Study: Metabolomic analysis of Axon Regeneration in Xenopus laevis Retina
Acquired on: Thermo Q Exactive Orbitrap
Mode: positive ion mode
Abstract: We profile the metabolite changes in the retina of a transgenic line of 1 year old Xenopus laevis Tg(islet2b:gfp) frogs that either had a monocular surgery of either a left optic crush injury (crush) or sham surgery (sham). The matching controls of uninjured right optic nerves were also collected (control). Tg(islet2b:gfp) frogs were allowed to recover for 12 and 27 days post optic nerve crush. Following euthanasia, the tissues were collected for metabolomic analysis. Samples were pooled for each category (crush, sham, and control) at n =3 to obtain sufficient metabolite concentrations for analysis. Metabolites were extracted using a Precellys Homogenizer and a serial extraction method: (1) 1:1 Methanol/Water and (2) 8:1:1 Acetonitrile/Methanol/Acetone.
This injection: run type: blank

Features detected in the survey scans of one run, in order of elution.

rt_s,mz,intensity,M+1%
664,271.151,3.9e4,13
664,308.243,3.8e4,15
664,261.130,3.8e4,-
664,196.206,3.8e4,17
664,130.159,3.4e4,10
664,305.157,2.8e4,10
664,341.266,2.8e4,-
664,182.190,2.8e4,13
664,226.951,2.8e4,-
664,324.151,2.5e4,23
664,353.145,2.5e4,23
664,105.043,2.5e4,-
664,268.211,2.5e4,-
664,319.163,2.3e4,-
664,277.114,2.3e4,-
664,229.141,2.1e4,-
664,327.250,2.1e4,-
664,315.177,2.1e4,-
664,141.102,2.1e4,-
664,222.170,2.1e4,-
664,227.125,2.0e4,-
664,251.185,2.0e4,-
664,307.143,2.0e4,-
664,173.078,2.0e4,-
678,313.198,2.1e5,16
678,203.223,1.9e5,9
678,279.093,1.3e5,16
678,144.982,1.2e5,-
678,284.331,1.2e5,20
678,215.125,1.1e5,8
678,331.208,1.1e5,17
678,208.039,1.0e5,-
678,125.107,9.7e4,8
678,337.146,8.6e4,21
678,127.123,8.2e4,-
678,352.182,6.6e4,25
678,217.104,6.4e4,8
678,255.156,6.2e4,-
678,146.980,5.6e4,-
678,263.088,5.4e4,17
678,167.013,4.8e4,-
678,196.206,4.6e4,-
678,261.130,4.4e4,-
678,227.034,4.0e4,-
678,305.148,3.9e4,-
678,271.151,3.8e4,13
678,182.190,3.7e4,-
678,341.266,3.6e4,23
678,265.144,3.2e4,12
678,324.151,3.1e4,27
678,268.211,3.0e4,-
678,305.156,3.0e4,15
678,353.145,2.9e4,24
678,105.043,2.9e4,-
678,327.250,2.8e4,-
678,277.114,2.7e4,16
678,222.170,2.7e4,-
678,192.061,2.6e4,-
678,251.185,2.6e4,-
678,141.102,2.5e4,-
678,222.055,2.5e4,-
678,355.281,2.5e4,-
678,315.177,2.5e4,18
678,229.141,2.4e4,-
678,296.243,2.4e4,21
678,139.123,2.3e4,-
678,336.274,2.3e4,16
678,226.951,2.2e4,-
678,181.028,2.2e4,-
678,114.111,2.1e4,-
678,250.201,2.0e4,-
678,256.299,2.0e4,16
678,227.125,2.0e4,-
678,342.101,1.9e4,-
678,259.151,1.9e4,-
683,273.167,2.8e5,12
683,113.108,2.0e5,6
683,83.061,1.2e5,-
683,144.982,1.0e5,-
683,104.107,8.9e4,-
683,203.223,7.5e4,11
683,279.093,7.2e4,21
683,111.092,6.3e4,6
683,102.092,5.3e4,-
683,208.039,5.1e4,-
683,79.990,5.0e4,-
683,146.980,4.8e4,-
683,337.146,4.4e4,23
683,215.125,4.3e4,-
683,102.128,4.1e4,-
683,106.046,3.6e4,-
683,97.076,3.4e4,-
683,127.123,3.3e4,-
683,255.156,2.9e4,-
683,75.100,2.8e4,-
683,217.104,2.8e4,-
683,227.034,2.4e4,-
683,341.266,2.3e4,-
683,90.092,2.2e4,-
683,265.144,2.1e4,-
683,81.045,1.9e4,-
683,263.088,2.7e4,20
686,74.097,4.8e4,-
688,104.107,1.7e5,6
688,79.990,9.3e4,-
688,102.092,6.9e4,-
688,102.128,5.0e4,-
688,106.046,4.7e4,-
688,97.076,4.6e4,-
688,75.100,4.1e4,-
688,74.072,3.1e4,-
688,85.077,2.6e4,-
688,90.092,2.6e4,-
688,95.061,2.5e4,-
688,81.045,1.9e4,-
690,313.198,2.2e5,14
690,331.208,1.6e5,16
690,352.182,1.2e5,26
690,337.146,1.1e5,23
690,111.092,8.6e4,-
690,324.151,5.6e4,23
690,208.039,5.1e4,-
690,261.130,4.1e4,11
690,271.151,4.0e4,16
690,296.243,3.9e4,16
690,341.266,3.3e4,24
690,336.274,3.3e4,19
690,222.170,2.6e4,-
690,227.033,2.6e4,-
690,167.013,2.5e4,-
691,144.982,2.3e5,4
691,279.093,2.1e5,18
691,284.331,1.1e5,20
691,215.125,1.1e5,9
691,203.223,8.8e4,10
691,125.107,7.4e4,8
691,263.088,7.4e4,19
691,217.104,5.9e4,10
691,127.123,5.5e4,-
691,255.156,5.0e4,-
691,305.156,4.4e4,13
691,251.185,3.5e4,13
691,277.114,3.2e4,24
691,268.211,3.2e4,12
691,327.250,2.9e4,17
691,250.201,2.8e4,17
691,226.951,2.7e4,-
691,371.240,2.6e4,20
691,342.101,2.6e4,27
691,173.078,2.4e4,-
691,315.177,2.4e4,17
691,192.061,2.3e4,-
691,229.141,2.2e4,-
691,139.123,2.2e4,-
691,355.281,2.2e4,17
691,114.111,2.2e4,-
691,332.330,2.0e4,-
691,265.144,1.9e4,-
691,387.086,1.9e4,22
691,256.299,1.9e4,19
691,141.102,1.9e4,-
694,74.097,1.9e5,-
696,279.093,2.8e5,19
696,144.982,2.2e5,4
696,337.146,1.5e5,22
696,284.331,1.4e5,18
696,215.125,1.3e5,10
696,263.088,1.2e5,-
696,125.107,1.1e5,-
696,127.123,8.1e4,-
696,324.150,8.0e4,-
696,217.104,7.1e4,-
696,255.156,6.6e4,-
696,208.039,5.8e4,-
696,261.130,5.2e4,-
696,277.113,4.6e4,19
696,296.243,4.6e4,-
696,251.185,4.2e4,11
696,336.274,3.9e4,-
696,341.266,3.7e4,-
696,353.185,3.5e4,-
696,222.170,3.3e4,-
696,342.101,3.2e4,29
696,349.183,3.2e4,-
696,192.061,3.1e4,-
696,181.988,3.0e4,-
696,167.013,2.8e4,-
696,327.250,2.7e4,-
696,256.299,2.6e4,15
696,141.102,2.5e4,-
696,250.201,2.5e4,-
696,226.951,2.4e4,-
696,229.141,2.4e4,-
696,355.281,2.4e4,-
696,196.004,2.3e4,-
696,259.151,2.3e4,-
696,223.014,2.2e4,-
696,114.111,2.2e4,-
696,227.034,2.2e4,-
696,151.035,2.2e4,-
